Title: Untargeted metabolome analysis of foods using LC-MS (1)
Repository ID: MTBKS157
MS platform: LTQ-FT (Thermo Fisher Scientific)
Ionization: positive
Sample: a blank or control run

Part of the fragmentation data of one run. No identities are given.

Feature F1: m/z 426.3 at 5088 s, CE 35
249.3[49]
314.3[57]
327.8[54]
339.9[80]
408.3[100]
409.6[22]

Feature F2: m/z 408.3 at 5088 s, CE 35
229.2[35]
245.0[41]
247.2[31]
265.5[18]
281.2[32]
285.2[75]
341.1[78]
367.2[11]
373.0[42]
390.2[100]

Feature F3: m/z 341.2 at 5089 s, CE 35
109.0[8]
122.1[8]
161.1[7]
167.2[14]
173.0[9]
202.9[8]
217.2[10]
248.5[9]
293.1[9]
324.3[100]
325.2[15]
333.4[7]

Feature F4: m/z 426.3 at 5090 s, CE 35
121.0[13]
140.8[55]
204.5[26]
209.2[42]
231.1[18]
280.1[25]
281.1[27]
293.2[30]
319.2[37]
326.3[21]
338.9[39]
339.8[79]
385.5[26]
391.0[100]
408.4[38]

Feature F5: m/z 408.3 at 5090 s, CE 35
151.9[16]
157.2[28]
169.2[18]
242.9[22]
265.4[7]
285.3[18]
323.5[22]
339.2[24]
341.4[100]
345.3[29]
390.4[50]
391.4[18]

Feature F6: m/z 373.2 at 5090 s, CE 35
142.9[26]
161.2[20]
167.1[17]
259.2[77]
262.7[33]
279.4[26]
326.4[50]
342.1[100]
354.8[49]
355.5[43]

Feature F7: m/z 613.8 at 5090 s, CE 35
251.3[80]
513.0[52]
552.9[100]

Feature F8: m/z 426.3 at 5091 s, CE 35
207.3[58]
261.7[33]
322.3[100]
335.4[55]
372.4[27]
380.3[21]
408.1[19]

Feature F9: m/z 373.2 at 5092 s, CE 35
117.0[9]
172.9[24]
180.6[9]
197.0[5]
221.1[17]
281.1[60]
337.3[19]
340.7[39]
355.3[100]

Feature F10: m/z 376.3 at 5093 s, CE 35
125.3[19]
154.3[13]
196.4[100]
232.1[21]
340.9[75]
341.5[39]
359.1[69]

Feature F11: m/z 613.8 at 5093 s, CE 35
309.3[92]
373.2[38]
421.1[100]
453.3[39]
455.0[86]
569.2[38]
610.0[96]

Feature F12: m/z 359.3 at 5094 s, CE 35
112.0[9]
123.0[11]
149.1[5]
158.7[4]
161.0[8]
163.2[17]
165.2[17]
183.1[9]
193.1[9]
199.9[5]
223.3[18]
232.2[4]
234.9[19]
249.3[7]
251.3[12]
253.5[6]
257.3[5]
266.4[6]
275.3[8]
293.5[8]
310.2[17]
316.2[9]
329.4[13]
333.2[13]
342.3[100]
343.2[16]

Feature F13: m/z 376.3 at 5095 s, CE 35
221.4[6]
229.3[8]
317.6[22]
329.9[4]
340.5[9]
341.4[26]
358.7[100]

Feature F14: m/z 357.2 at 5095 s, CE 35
209.1[4]
217.0[5]
263.2[11]
315.7[14]
339.3[100]

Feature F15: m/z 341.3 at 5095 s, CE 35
135.0[10]
149.1[5]
231.5[9]
248.1[4]
256.4[6]
279.4[9]
283.2[4]
293.2[11]
323.3[5]
324.3[100]

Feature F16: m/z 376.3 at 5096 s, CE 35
113.0[13]
149.0[4]
317.1[16]
341.3[100]
359.2[16]

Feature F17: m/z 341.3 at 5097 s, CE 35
249.3[10]
307.3[6]
325.3[100]

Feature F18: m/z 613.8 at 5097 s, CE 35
573.1[100]
577.1[99]

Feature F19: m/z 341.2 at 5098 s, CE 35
247.3[15]
323.3[100]

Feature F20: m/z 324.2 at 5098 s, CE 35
268.2[100]

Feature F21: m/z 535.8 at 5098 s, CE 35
313.1[100]
363.2[18]
409.3[11]
517.2[10]

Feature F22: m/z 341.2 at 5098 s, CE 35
121.1[7]
213.2[8]
247.3[4]
253.4[4]
256.1[6]
280.4[4]
325.2[100]

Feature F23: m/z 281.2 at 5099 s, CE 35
81.0[5]
83.2[9]
94.9[7]
109.0[8]
125.0[11]
126.9[14]
133.3[5]
135.0[19]
143.0[8]
157.1[4]
163.1[7]
171.0[9]
175.2[19]
180.0[7]
183.1[4]
199.2[10]
205.3[6]
223.2[18]
224.1[8]
225.2[19]
235.4[7]
239.2[21]
245.2[58]
263.1[100]
264.3[5]
272.2[7]

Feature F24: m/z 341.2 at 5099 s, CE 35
247.3[8]
323.3[100]

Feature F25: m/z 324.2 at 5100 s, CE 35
212.1[5]
268.2[100]

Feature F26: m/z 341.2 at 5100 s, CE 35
134.0[4]
149.0[4]
189.1[5]
249.2[6]
307.1[4]
325.3[100]

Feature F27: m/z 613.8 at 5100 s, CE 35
267.2[35]
457.3[64]
467.3[37]
496.1[50]
500.5[51]
512.0[22]
596.1[100]

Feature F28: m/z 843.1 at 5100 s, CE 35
275.9[100]
601.2[13]
663.3[47]

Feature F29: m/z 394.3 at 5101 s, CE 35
219.0[22]
235.4[9]
237.1[30]
239.4[9]
271.1[22]
296.4[19]
302.5[22]
322.2[23]
323.5[100]
341.5[10]
359.2[13]
384.9[39]

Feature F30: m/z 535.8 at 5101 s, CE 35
175.3[22]
359.2[20]
363.3[100]
448.1[29]
449.0[43]
463.2[80]
499.9[48]

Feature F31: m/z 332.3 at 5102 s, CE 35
173.1[100]
213.0[27]
237.3[55]
279.2[42]
301.5[82]
323.3[63]

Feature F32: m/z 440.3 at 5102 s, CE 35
140.9[57]
281.5[100]
380.2[65]
402.2[99]
404.4[25]
422.3[50]
423.5[63]

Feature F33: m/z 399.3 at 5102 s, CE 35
139.2[14]
155.0[13]
156.6[10]
247.3[11]
267.2[23]
269.1[37]
283.3[18]
284.1[16]
289.4[40]
297.1[6]
311.3[34]
313.3[12]
327.4[16]
363.6[7]
370.0[28]
381.3[100]

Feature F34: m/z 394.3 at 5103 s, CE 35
187.3[23]
197.1[36]
243.9[100]
263.0[45]
269.2[27]
291.1[64]
341.6[76]
351.3[18]
352.9[37]
359.0[11]
371.4[41]
377.2[17]

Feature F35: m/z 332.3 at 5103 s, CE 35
121.2[7]
155.1[10]
169.0[8]
183.2[11]
205.2[14]
237.6[15]
292.5[100]
297.2[34]
314.1[25]
315.1[39]

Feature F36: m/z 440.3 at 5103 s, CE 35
145.2[44]
147.3[60]
167.1[70]
190.8[61]
204.9[28]
235.2[22]
241.0[22]
249.5[66]
360.1[39]
364.5[100]
386.6[54]
405.2[20]
422.0[64]

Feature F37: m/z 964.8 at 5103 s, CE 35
354.0[22]
415.0[44]
890.2[100]

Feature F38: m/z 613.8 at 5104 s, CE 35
276.9[100]
350.2[88]
362.3[78]
435.3[45]
455.9[31]
594.5[41]
595.3[30]
597.3[28]

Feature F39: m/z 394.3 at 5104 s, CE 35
165.9[26]
243.6[34]
247.3[46]
249.4[14]
329.2[18]
341.3[100]
345.2[38]
358.8[25]
372.1[52]
376.5[12]

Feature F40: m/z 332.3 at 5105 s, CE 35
117.2[9]
136.1[12]
158.8[13]
177.3[26]
179.1[33]
195.1[43]
209.4[11]
211.3[52]
220.2[49]
233.0[42]
239.2[15]
261.2[24]
279.0[100]
297.3[23]
315.1[13]

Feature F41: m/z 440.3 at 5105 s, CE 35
391.5[42]
394.1[100]
423.1[64]

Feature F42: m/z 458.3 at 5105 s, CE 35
132.0[37]
326.9[36]
395.4[100]
398.7[31]
412.3[56]

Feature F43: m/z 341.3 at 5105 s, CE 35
121.1[12]
143.3[6]
183.9[8]
232.2[7]
242.2[10]
247.1[8]
247.9[6]
311.4[5]
323.7[7]
324.4[100]

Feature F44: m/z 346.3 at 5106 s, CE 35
123.0[21]
140.9[18]
151.1[30]
165.2[24]
169.2[21]
181.2[36]
241.2[44]
246.1[100]
251.3[39]
253.0[30]
269.4[64]
274.9[41]
279.3[94]
293.3[45]
296.8[65]
310.1[67]
315.3[22]
328.3[87]
329.3[87]

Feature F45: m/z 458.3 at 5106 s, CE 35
280.1[18]
351.1[14]
371.3[11]
377.3[9]
416.4[6]
440.4[20]
441.7[100]

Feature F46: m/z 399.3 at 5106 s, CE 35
152.9[8]
175.6[5]
184.9[8]
217.0[11]
237.1[15]
240.9[11]
269.1[16]
283.3[8]
285.2[7]
297.2[10]
311.2[56]
329.1[12]
355.7[10]
381.3[100]
382.1[6]

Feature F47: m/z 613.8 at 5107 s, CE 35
282.7[26]
405.4[14]
443.2[52]
484.1[100]
527.1[34]
534.9[42]
548.4[21]
553.5[33]
564.7[67]
565.5[43]
567.2[17]
582.2[14]
596.1[83]

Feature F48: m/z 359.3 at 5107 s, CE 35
121.0[6]
161.2[13]
165.1[12]
167.0[7]
177.0[6]
179.1[10]
183.2[5]
197.1[10]
211.0[9]
225.1[14]
229.0[9]
247.6[6]
251.2[6]
255.0[13]
261.5[4]
275.4[17]
285.1[8]
292.9[8]
309.3[9]
324.4[28]
329.5[8]
342.3[100]
351.5[23]

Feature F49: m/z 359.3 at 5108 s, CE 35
125.0[5]
151.0[4]
246.9[9]
251.3[18]
265.3[4]
270.8[7]
341.3[100]

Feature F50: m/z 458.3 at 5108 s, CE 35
187.1[54]
257.8[20]
381.4[9]
417.4[48]
423.2[30]
440.0[100]
444.0[16]

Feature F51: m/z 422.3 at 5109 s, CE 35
160.9[33]
217.0[69]
245.6[58]
257.4[100]
263.4[34]
291.8[57]
387.3[28]
391.0[36]
404.2[92]
